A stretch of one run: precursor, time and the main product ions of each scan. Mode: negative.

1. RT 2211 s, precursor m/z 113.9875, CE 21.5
peak_mz | Intensity
59.0488 | 0.069
68.9942 | 1.000
69.9976 | 0.931
113.9876 | 0.177

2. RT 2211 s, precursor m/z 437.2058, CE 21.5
peak_mz | Intensity
68.9942 | 0.082
69.9263 | 0.045
112.9842 | 1.000

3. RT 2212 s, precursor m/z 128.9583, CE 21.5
peak_mz | Intensity
77.9615 | 0.153
85.0278 | 1.000
101.0228 | 0.395
111.0702 | 0.160

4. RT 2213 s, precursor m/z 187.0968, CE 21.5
peak_mz | Intensity
59.0123 | 0.024
99.9243 | 0.045
115.9192 | 0.024
125.0959 | 0.464
126.0993 | 0.032
142.8969 | 0.111
143.0698 | 0.018
143.1066 | 0.014
143.8977 | 0.153
158.8919 | 0.160
159.8928 | 0.239
169.0870 | 0.016
175.9410 | 0.017
187.0968 | 1.000

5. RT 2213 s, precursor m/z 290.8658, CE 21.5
peak_mz | Intensity
164.8881 | 0.116
258.8758 | 1.000
290.8659 | 0.035

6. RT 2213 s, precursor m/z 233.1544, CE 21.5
peak_mz | Intensity
83.0488 | 0.015
100.9243 | 0.013
112.9839 | 0.083
116.9203 | 0.012
137.0035 | 0.012
138.9988 | 0.279
157.8843 | 0.071
158.8839 | 0.050
158.8924 | 0.064
159.0651 | 0.040
159.8928 | 0.092
176.9421 | 0.012
188.9419 | 0.065
200.8654 | 0.035
200.9394 | 0.309
201.8640 | 0.024
201.9402 | 0.289
233.1523 | 1.000

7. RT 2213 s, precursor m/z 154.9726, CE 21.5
peak_mz | Intensity
58.9900 | 0.108
60.9856 | 0.280
68.9942 | 0.194
101.0370 | 0.032
112.9842 | 1.000

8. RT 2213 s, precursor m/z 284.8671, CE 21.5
peak_mz | Intensity
112.9842 | 0.107
158.8896 | 0.094
252.8770 | 1.000

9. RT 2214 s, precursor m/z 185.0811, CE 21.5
peak_mz | Intensity
97.0645 | 0.044
123.0800 | 0.111
125.0957 | 0.220
134.8310 | 0.032
140.8987 | 0.723
141.0031 | 0.039
141.0908 | 0.497
156.8937 | 1.000
185.0811 | 0.376

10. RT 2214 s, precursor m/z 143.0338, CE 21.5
peak_mz | Intensity
61.9866 | 0.578
113.9246 | 0.760
127.8750 | 0.549
133.0477 | 0.537
143.0334 | 1.000

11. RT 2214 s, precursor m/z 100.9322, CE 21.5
peak_mz | Intensity
57.0330 | 0.039
100.9320 | 1.000

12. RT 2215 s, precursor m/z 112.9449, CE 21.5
peak_mz | Intensity
68.9942 | 1.000

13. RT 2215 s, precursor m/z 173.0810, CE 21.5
peak_mz | Intensity
53.0620 | 0.015
53.0646 | 0.016
57.0326 | 0.017
59.0122 | 0.046
76.9577 | 0.024
78.9530 | 0.045
79.9197 | 0.017
111.0802 | 0.477
112.0832 | 0.023
112.9841 | 0.111
127.1116 | 0.023
128.8795 | 0.016
129.0545 | 0.032
129.0910 | 0.056
129.8773 | 0.022
155.8861 | 0.039
156.8937 | 0.053
173.0810 | 1.000

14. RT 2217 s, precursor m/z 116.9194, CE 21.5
peak_mz | Intensity
71.0488 | 0.075
73.0280 | 0.489
99.9243 | 1.000
100.9244 | 0.109

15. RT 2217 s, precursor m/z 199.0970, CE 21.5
peak_mz | Intensity
103.9751 | 0.031
110.9415 | 0.117
111.0800 | 0.033
113.9552 | 0.031
127.1120 | 0.037
154.9335 | 0.034
155.0709 | 0.036
155.1066 | 0.191
156.8938 | 1.000
162.8379 | 0.240
164.8351 | 0.219
166.8903 | 0.120
182.8603 | 0.047
199.0972 | 0.271

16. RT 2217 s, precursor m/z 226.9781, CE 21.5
peak_mz | Intensity
68.9942 | 0.078
112.9842 | 1.000

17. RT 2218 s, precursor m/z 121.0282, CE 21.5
peak_mz | Intensity
69.4498 | 0.020
70.4147 | 0.124
70.4190 | 0.054
75.8028 | 0.019
94.0282 | 0.039
121.0281 | 1.000

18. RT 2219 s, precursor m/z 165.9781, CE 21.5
peak_mz | Intensity
57.9743 | 0.005
134.0056 | 0.009
165.9780 | 1.000

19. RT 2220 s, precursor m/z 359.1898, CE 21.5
peak_mz | Intensity
61.0171 | 0.215
67.0803 | 0.233
70.8773 | 0.692
70.8815 | 0.686
112.9842 | 0.623
222.8797 | 0.293
233.1656 | 1.000
262.0953 | 0.256
295.1823 | 0.493
324.0710 | 0.238
359.1849 | 0.438

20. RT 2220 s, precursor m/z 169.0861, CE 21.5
peak_mz | Intensity
71.0485 | 0.075
97.0644 | 0.114
123.0802 | 0.053
123.9478 | 0.049
123.9576 | 0.035
125.0594 | 0.092
125.0958 | 1.000
133.1260 | 0.040
141.0910 | 0.047
169.0860 | 0.396

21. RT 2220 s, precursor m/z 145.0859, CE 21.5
peak_mz | Intensity
56.9219 | 0.043
83.0486 | 0.390
92.0472 | 0.036
93.0989 | 0.041
99.0800 | 0.244
99.9245 | 0.060
100.9322 | 0.463
101.0593 | 0.376
101.9322 | 0.048
115.9193 | 1.000
116.9194 | 0.093
116.9270 | 0.040
127.0394 | 0.042
145.0858 | 0.317

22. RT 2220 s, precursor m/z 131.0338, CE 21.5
peak_mz | Intensity
53.0111 | 0.089
69.9617 | 1.000
85.0643 | 0.217
87.0437 | 0.846
113.9252 | 0.213
131.0338 | 0.290

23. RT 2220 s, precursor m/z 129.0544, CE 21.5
peak_mz | Intensity
57.9118 | 0.155
61.9869 | 0.236
85.0279 | 1.000
101.0230 | 0.351
119.1329 | 0.127
129.0546 | 0.161

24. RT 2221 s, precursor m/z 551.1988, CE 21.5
peak_mz | Intensity
68.9942 | 0.104
112.9842 | 1.000

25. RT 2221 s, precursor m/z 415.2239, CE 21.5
peak_mz | Intensity
112.9842 | 0.923
196.0104 | 0.731
208.9300 | 0.777
212.9096 | 0.924
213.9134 | 0.973
242.9124 | 1.000
292.1922 | 0.669
340.8875 | 0.718
363.0259 | 0.663

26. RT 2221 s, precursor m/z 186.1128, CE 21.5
peak_mz | Intensity
59.0124 | 0.019
112.9840 | 0.031
125.0958 | 0.611
142.0945 | 0.019
142.8970 | 0.125
143.0706 | 0.022
158.8921 | 0.217
169.0863 | 0.019
186.1126 | 1.000

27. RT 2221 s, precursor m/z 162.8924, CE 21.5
peak_mz | Intensity
118.9916 | 0.025
119.0489 | 0.047
142.1192 | 0.011
147.8562 | 0.009
162.8925 | 1.000

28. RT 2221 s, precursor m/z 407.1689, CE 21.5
peak_mz | Intensity
68.9943 | 0.065
112.9842 | 1.000

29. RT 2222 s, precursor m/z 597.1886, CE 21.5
peak_mz | Intensity
100.9322 | 0.203
112.9839 | 0.132
115.9194 | 0.482
158.9744 | 1.000

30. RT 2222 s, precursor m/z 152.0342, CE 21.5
peak_mz | Intensity
70.9154 | 0.025
70.9897 | 0.051
70.9939 | 0.082
78.9574 | 0.034
108.0440 | 0.051
109.0283 | 0.037
122.0361 | 0.053
125.8530 | 0.024
152.0342 | 1.000

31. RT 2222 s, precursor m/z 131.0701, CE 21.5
peak_mz | Intensity
50.0789 | 0.098
85.0644 | 0.461
87.0436 | 1.000
99.9242 | 0.130
113.0229 | 0.124
113.9251 | 0.222
131.0702 | 0.719

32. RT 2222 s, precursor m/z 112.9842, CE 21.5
peak_mz | Intensity
68.9942 | 1.000
112.9842 | 0.094

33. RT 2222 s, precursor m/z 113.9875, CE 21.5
peak_mz | Intensity
57.0330 | 0.032
59.0488 | 0.065
68.9942 | 1.000
69.9976 | 0.845
113.9876 | 0.165

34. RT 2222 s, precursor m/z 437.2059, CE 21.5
peak_mz | Intensity
68.9942 | 0.088
69.9250 | 0.052
112.9842 | 1.000

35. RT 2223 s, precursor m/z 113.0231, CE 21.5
peak_mz | Intensity
68.9942 | 1.000

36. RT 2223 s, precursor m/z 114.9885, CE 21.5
peak_mz | Intensity
68.9942 | 1.000
71.0122 | 0.053
71.0488 | 0.043
73.9703 | 0.034
97.9296 | 0.090
99.9242 | 0.328
114.9883 | 0.119

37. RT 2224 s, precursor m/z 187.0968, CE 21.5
peak_mz | Intensity
99.9244 | 0.033
115.9195 | 0.018
125.0597 | 0.016
125.0959 | 0.492
126.0993 | 0.034
142.8969 | 0.100
143.0701 | 0.017
143.8978 | 0.144
158.8921 | 0.168
159.8928 | 0.224
187.0969 | 1.000

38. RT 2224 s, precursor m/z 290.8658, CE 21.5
peak_mz | Intensity
164.8881 | 0.111
258.8758 | 1.000
290.8660 | 0.034

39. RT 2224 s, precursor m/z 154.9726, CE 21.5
peak_mz | Intensity
58.9900 | 0.112
60.9856 | 0.271
68.9943 | 0.171
112.9842 | 1.000

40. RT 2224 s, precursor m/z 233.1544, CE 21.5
peak_mz | Intensity
83.0486 | 0.014
97.0645 | 0.019
112.9843 | 0.088
137.0030 | 0.019
138.9988 | 0.257
157.8842 | 0.080
158.8837 | 0.037
158.8925 | 0.052
158.9305 | 0.019
159.0653 | 0.036
159.8928 | 0.085
176.9417 | 0.022
188.9413 | 0.060
200.8655 | 0.033
200.9394 | 0.287
201.8646 | 0.027
201.9402 | 0.296
233.1525 | 1.000

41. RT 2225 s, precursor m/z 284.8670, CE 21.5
peak_mz | Intensity
112.9843 | 0.093
158.8896 | 0.111
252.8770 | 1.000

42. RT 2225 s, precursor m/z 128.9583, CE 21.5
peak_mz | Intensity
73.0743 | 0.135
85.0278 | 1.000
101.0230 | 0.282

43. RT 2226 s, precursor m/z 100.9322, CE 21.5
peak_mz | Intensity
57.0331 | 0.038
100.9321 | 1.000

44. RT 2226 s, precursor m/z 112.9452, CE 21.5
peak_mz | Intensity
68.9942 | 1.000

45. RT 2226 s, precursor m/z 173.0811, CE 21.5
peak_mz | Intensity
59.0123 | 0.049
76.9573 | 0.031
78.9530 | 0.049
111.0802 | 0.524
112.0829 | 0.028
112.9845 | 0.093
129.0547 | 0.041
129.0906 | 0.051
132.9706 | 0.018
155.8862 | 0.032
156.8932 | 0.035
173.0810 | 1.000

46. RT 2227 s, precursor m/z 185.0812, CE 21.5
peak_mz | Intensity
123.0797 | 0.050
125.0959 | 0.206
140.8987 | 0.655
141.0910 | 0.423
156.8938 | 1.000
185.0808 | 0.335

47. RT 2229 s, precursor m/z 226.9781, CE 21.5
peak_mz | Intensity
68.9942 | 0.074
112.9842 | 1.000

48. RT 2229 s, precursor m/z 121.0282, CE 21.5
peak_mz | Intensity
50.3590 | 0.021
52.2712 | 0.020
69.7983 | 0.238
94.0283 | 0.062
121.0282 | 1.000

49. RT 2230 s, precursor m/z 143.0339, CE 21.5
peak_mz | Intensity
75.0075 | 0.750
97.9362 | 0.691
98.9375 | 0.766
99.0433 | 1.000
113.9251 | 0.836
129.8335 | 0.757
136.0521 | 0.733

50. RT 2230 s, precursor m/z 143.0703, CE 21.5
peak_mz | Intensity
99.0435 | 0.985
143.0698 | 1.000

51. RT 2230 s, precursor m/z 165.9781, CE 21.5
peak_mz | Intensity
57.9743 | 0.007
134.0057 | 0.010
165.9781 | 1.000

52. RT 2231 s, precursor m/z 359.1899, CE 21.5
peak_mz | Intensity
70.8798 | 1.000
112.9840 | 0.573
113.1038 | 0.182
131.9023 | 0.158
163.0327 | 0.192
190.8865 | 0.277
233.1666 | 0.868
295.1813 | 0.370

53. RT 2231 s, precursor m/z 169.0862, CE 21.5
peak_mz | Intensity
71.0487 | 0.098
97.0644 | 0.083
123.0800 | 0.057
125.0594 | 0.093
125.0959 | 1.000
134.0558 | 0.035
149.9553 | 0.033
169.0861 | 0.506

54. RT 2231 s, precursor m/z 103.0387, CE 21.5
peak_mz | Intensity
57.0331 | 1.000
59.0487 | 0.260
69.9208 | 0.275
69.9251 | 0.165
103.0386 | 0.165

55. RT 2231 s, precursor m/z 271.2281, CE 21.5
peak_mz | Intensity
68.9942 | 0.030
112.9842 | 0.976
271.2278 | 1.000

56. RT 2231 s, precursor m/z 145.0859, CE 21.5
peak_mz | Intensity
83.0488 | 0.433
99.0799 | 0.277
99.9241 | 0.066
100.9321 | 0.442
101.0594 | 0.482
106.9683 | 0.039
109.9886 | 0.050
115.9194 | 1.000
116.9196 | 0.099
116.9273 | 0.046
145.0857 | 0.373

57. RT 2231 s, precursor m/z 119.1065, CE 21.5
peak_mz | Intensity
52.0831 | 0.367
61.9869 | 0.936
100.9245 | 1.000

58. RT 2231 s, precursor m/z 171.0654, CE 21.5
peak_mz | Intensity
67.9037 | 0.060
68.9942 | 0.100
74.9603 | 0.369
76.9560 | 0.439
87.0230 | 0.054
102.9556 | 0.115
109.0644 | 0.086
111.0799 | 0.057
112.9842 | 1.000
127.0382 | 0.060
127.0752 | 0.866
127.1114 | 0.119
171.0657 | 0.465

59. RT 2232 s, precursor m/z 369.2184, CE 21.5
peak_mz | Intensity
69.0452 | 0.993
90.0142 | 0.036
112.9843 | 0.059
158.0498 | 0.048
178.0878 | 0.041
211.8139 | 0.043
232.9351 | 0.035
232.9866 | 0.296
233.1654 | 0.573
295.1813 | 1.000

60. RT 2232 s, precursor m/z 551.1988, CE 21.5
peak_mz | Intensity
68.9942 | 0.104
112.9842 | 1.000

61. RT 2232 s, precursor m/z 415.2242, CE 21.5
peak_mz | Intensity
62.0071 | 0.209
70.9756 | 1.000
112.9845 | 0.388
166.9238 | 0.267
212.9099 | 0.517
213.9109 | 0.402
241.9119 | 0.260

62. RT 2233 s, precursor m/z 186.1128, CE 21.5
peak_mz | Intensity
99.9245 | 0.017
112.9843 | 0.017
125.0598 | 0.018
125.0959 | 0.542
142.0947 | 0.026
142.8968 | 0.127
158.8923 | 0.220
186.1127 | 1.000

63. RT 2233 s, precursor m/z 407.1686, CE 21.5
peak_mz | Intensity
52.1468 | 0.032
57.2574 | 0.033
66.5733 | 0.035
68.9941 | 0.079
70.6184 | 0.196
112.9842 | 1.000
119.5254 | 0.030
280.5413 | 0.032
325.5796 | 0.037

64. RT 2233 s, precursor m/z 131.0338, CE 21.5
peak_mz | Intensity
85.0645 | 0.376
87.0437 | 1.000
89.8906 | 0.109
99.9242 | 0.142
113.9248 | 0.295
131.0339 | 0.536

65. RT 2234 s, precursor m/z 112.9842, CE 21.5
peak_mz | Intensity
68.9942 | 1.000
112.9842 | 0.094

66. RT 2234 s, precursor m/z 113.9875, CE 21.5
peak_mz | Intensity
57.0330 | 0.056
59.0488 | 0.066
68.9943 | 1.000
69.9976 | 0.874
113.9876 | 0.210

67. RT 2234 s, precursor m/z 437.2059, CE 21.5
peak_mz | Intensity
68.9942 | 0.096
69.9239 | 0.047
112.9842 | 1.000

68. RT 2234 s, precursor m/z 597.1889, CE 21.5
peak_mz | Intensity
100.9323 | 0.153
112.9844 | 0.167
115.9194 | 0.431
158.9745 | 1.000

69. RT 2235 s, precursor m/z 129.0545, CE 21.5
peak_mz | Intensity
52.0677 | 0.136
61.9866 | 0.282
85.0279 | 1.000
91.0674 | 0.126
101.0227 | 0.303
129.0540 | 0.363

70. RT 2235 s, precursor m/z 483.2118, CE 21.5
peak_mz | Intensity
53.9941 | 0.123
100.9321 | 0.177
112.9842 | 0.789
115.9193 | 0.483
158.9745 | 1.000

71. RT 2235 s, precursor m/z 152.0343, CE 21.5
peak_mz | Intensity
78.9573 | 0.025
87.8903 | 0.027
108.0439 | 0.044
109.0279 | 0.023
152.0342 | 1.000

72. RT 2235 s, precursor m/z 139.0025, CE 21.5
peak_mz | Intensity
96.9585 | 0.890
111.0072 | 1.000
139.0049 | 0.988

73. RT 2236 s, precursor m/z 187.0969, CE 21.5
peak_mz | Intensity
59.0124 | 0.019
99.9243 | 0.036
116.9274 | 0.017
125.0592 | 0.020
125.0959 | 0.503
126.0994 | 0.028
142.8969 | 0.110
143.0701 | 0.025
143.1063 | 0.016
143.8978 | 0.147
158.8919 | 0.172
159.8928 | 0.220
169.0859 | 0.016
187.0969 | 1.000

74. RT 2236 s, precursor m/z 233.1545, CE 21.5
peak_mz | Intensity
83.0488 | 0.027
97.0645 | 0.015
100.9245 | 0.012
112.9845 | 0.073
138.9988 | 0.273
144.9517 | 0.013
157.8843 | 0.076
158.8846 | 0.046
158.8928 | 0.042
159.0653 | 0.035
159.8928 | 0.083
176.9418 | 0.018
188.9421 | 0.050
200.8655 | 0.035
200.9393 | 0.312
201.8645 | 0.036
201.9401 | 0.342
233.1527 | 1.000

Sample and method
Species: Solanum lycopersicum
MS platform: Thermo Q Exactive Plus Orbitrap
Sample: method: C30 reversed phase, negative mode; material: roots; treatment: control (no waterlogging); strain: Moneymaker; extract: isopropanol/chloroform/methanol lipid extraction; chromatography: Reversed phase; Thermo Accucore C30 (150 x 2.1mm,2.6um)
Study: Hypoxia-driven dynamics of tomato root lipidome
